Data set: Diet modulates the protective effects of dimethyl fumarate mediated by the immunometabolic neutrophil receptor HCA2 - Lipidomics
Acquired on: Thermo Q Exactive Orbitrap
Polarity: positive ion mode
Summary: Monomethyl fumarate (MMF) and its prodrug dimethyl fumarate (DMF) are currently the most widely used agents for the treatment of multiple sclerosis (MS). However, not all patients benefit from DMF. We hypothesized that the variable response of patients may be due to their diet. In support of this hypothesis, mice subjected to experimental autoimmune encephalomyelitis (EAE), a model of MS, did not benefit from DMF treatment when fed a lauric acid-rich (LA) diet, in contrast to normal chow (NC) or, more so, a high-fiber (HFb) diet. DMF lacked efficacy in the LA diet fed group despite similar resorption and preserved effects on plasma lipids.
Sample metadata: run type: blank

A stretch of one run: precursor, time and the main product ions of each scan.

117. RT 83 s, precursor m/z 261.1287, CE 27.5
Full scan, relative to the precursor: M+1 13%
strong (>30%): 261.132
weak (<5%): 220.089

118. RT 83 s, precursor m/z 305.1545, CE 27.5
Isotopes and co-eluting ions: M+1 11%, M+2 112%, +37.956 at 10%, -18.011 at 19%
strong (>30%): 305.158
weak (<5%): 77.019 91.949 91.954

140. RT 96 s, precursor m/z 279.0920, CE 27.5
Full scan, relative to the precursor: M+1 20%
strong (>30%): 279.094
medium (5-30%): 219.057
weak (<5%): 91.953 116.017 148.043 201.046

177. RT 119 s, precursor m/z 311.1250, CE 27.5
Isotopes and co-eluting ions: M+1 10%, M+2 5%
strong (>30%): 142.939 311.129
medium (5-30%): 53.011 63.094 91.950 172.964 176.020 285.743

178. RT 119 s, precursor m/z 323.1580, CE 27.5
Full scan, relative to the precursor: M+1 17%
strong (>30%): 323.160
weak (<5%): 91.950 119.967 263.967

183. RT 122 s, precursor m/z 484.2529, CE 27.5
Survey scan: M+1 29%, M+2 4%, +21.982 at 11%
strong (>30%): 71.084 91.951 225.113 397.667

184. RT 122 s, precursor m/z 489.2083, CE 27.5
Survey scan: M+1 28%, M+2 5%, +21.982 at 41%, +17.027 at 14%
strong (>30%): 489.212
medium (5-30%): 55.049 62.021 81.070 91.953 96.859 150.970 225.113 419.842

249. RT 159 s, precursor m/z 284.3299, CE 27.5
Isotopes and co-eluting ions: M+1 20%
strong (>30%): 284.332
weak (<5%): 60.081

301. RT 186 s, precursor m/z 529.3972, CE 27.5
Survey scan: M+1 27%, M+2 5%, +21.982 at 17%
strong (>30%): 184.074
weak (<5%): 86.097

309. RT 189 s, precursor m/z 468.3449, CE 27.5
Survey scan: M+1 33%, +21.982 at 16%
strong (>30%): 91.949 91.954 139.898 219.175 427.211

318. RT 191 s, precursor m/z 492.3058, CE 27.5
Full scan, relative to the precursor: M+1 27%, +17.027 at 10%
strong (>30%): 91.952 146.982 346.335 492.309
medium (5-30%): 60.013 287.264 352.215 373.796 402.979 416.897

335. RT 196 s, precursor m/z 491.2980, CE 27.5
strong (>30%): 91.953 146.982 491.304
medium (5-30%): 181.837 189.051 281.158 310.911 352.770

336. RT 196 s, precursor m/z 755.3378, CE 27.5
strong (>30%): 91.951 104.107 386.290 470.259 585.857 611.779 614.461 689.169
medium (5-30%): 71.881

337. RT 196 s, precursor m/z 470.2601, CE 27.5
strong (>30%): 91.951 470.263
medium (5-30%): 63.896 76.969 79.009 162.080

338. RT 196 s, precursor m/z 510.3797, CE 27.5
strong (>30%): 86.097 510.385
medium (5-30%): 50.951 56.009 91.948 91.954 145.168 193.878 301.048 451.309

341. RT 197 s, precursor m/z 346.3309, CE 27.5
strong (>30%): 346.334
medium (5-30%): 57.034 67.055 69.070 81.070 83.086 91.951 95.086 96.092 97.102 107.086 121.101 135.117 149.134

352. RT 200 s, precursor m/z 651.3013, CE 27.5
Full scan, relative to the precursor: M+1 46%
strong (>30%): 86.097 91.953 203.010 246.908 262.082 305.982 548.208 651.304
medium (5-30%): 90.880 206.056 248.922 276.919 292.792 493.892

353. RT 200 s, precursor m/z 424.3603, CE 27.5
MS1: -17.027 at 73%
strong (>30%): 73.897 78.942 91.954 105.852 172.795 201.202 279.895 380.683 399.404

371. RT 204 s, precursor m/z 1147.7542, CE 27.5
strong (>30%): 91.951 104.108 492.310 551.380
medium (5-30%): 278.891 453.791 780.844

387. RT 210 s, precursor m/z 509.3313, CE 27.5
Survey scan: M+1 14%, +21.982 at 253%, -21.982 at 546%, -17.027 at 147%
strong (>30%): 466.293
medium (5-30%): 91.951 120.967 346.334 448.282 509.336
weak (<5%): 58.016 95.040 195.004 217.844 451.873

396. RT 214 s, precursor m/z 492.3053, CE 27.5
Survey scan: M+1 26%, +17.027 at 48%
strong (>30%): 72.336 82.360 91.951 154.747 190.754 275.156 492.306
medium (5-30%): 61.740 68.390 89.518

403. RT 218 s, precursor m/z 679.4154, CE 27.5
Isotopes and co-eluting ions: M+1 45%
strong (>30%): 91.952 679.422
medium (5-30%): 85.996 91.869 110.091 363.229

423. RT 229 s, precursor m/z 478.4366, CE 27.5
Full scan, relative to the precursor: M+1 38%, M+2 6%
strong (>30%): 478.440
medium (5-30%): 91.950
weak (<5%): 123.113 156.849 189.140 314.922 382.344 474.278

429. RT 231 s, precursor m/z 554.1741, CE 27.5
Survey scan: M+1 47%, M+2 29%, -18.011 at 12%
strong (>30%): 66.928 73.092 84.077 89.060 91.952 132.872 168.129

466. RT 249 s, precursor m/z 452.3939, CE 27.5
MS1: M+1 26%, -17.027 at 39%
strong (>30%): 89.060 91.950 138.175 358.928 401.667

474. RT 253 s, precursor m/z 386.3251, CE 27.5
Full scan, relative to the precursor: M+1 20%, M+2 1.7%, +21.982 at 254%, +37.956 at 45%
strong (>30%): 386.327
medium (5-30%): 91.952 137.128 196.237 325.329 327.888 343.239
weak (<5%): 63.056

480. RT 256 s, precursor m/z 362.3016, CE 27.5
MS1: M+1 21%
strong (>30%): 362.304
weak (<5%): 150.902 193.059 202.193

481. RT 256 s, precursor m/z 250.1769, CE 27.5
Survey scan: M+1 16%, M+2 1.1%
strong (>30%): 250.178
weak (<5%): 91.952

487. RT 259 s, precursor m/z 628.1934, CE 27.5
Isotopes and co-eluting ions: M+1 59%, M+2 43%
strong (>30%): 56.928 88.065 91.950 92.013 102.116 248.968 355.677 605.132

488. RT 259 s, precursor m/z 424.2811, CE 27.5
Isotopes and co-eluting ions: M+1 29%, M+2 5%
strong (>30%): 64.251 64.709 69.441 80.866 90.684 91.953 140.686 142.657 154.134
